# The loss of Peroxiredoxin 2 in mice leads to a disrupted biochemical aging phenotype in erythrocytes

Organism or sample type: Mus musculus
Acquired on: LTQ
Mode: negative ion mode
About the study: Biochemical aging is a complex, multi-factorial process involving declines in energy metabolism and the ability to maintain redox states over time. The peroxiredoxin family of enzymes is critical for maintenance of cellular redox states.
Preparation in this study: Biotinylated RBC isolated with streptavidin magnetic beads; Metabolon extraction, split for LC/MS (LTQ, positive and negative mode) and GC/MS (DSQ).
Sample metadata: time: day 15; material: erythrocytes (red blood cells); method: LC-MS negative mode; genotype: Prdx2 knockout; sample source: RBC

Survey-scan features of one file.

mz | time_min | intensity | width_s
562.3 | 1.90 | 2.9e3 | 2
210.0 | 1.90 | 2.8e3 | 2
326.6 | 1.90 | 2.1e3 | 6
715.3 | 1.90 | 1.9e3 | 2
208.0 | 1.90 | 1.8e3 | 4
358.0 | 1.90 | 1.4e3 | 4
359.1 | 1.90 | 1.4e3 | 4
356.0 | 1.90 | 1.4e3 | 3
170.2 | 1.91 | 4.6e3 | 4
216.2 | 1.91 | 2.2e3 | 4
272.1 | 1.91 | 2.2e3 | 2
343.9 | 1.91 | 2.1e3 | 3
383.3 | 1.91 | 1.9e3 | 2
160.3 | 1.91 | 1.7e3 | 7
366.5 | 1.91 | 1.5e3 | 4
236.9 | 1.91 | 1.5e3 | 3
338.3 | 1.92 | 1.8e3 | 8
328.2 | 1.92 | 1.4e3 | 2
191.1 | 1.92 | 1.4e3 | 12
295.2 | 1.93 | 4.9e3 | 2
443.0 | 1.93 | 3.6e3 | 3
377.2 | 1.93 | 2.0e3 | 2
223.1 | 1.94 | 9.0e3 | 2
441.2 | 1.94 | 2.9e3 | 4
261.1 | 1.94 | 1.9e3 | 7
307.1 | 1.94 | 1.3e3 | 2
338.7 | 1.94 | 1.4e3 | 5
221.1 | 1.95 | 3.5e3 | 2
328.9 | 1.96 | 2.3e3 | 7
330.0 | 1.96 | 1.6e3 | 5
266.4 | 1.96 | 1.5e3 | 8
178.2 | 1.97 | 5.5e3 | 3
202.1 | 1.97 | 1.4e3 | 6
228.2 | 1.97 | 2.8e3 | 16
326.9 | 1.99 | 2.1e3 | 4
330.5 | 1.99 | 1.7e3 | 11
204.1 | 1.99 | 1.5e3 | 5
328.1 | 1.99 | 1.3e3 | 7
244.8 | 2.00 | 3.1e3 | 13
250.7 | 2.00 | 1.5e3 | 3
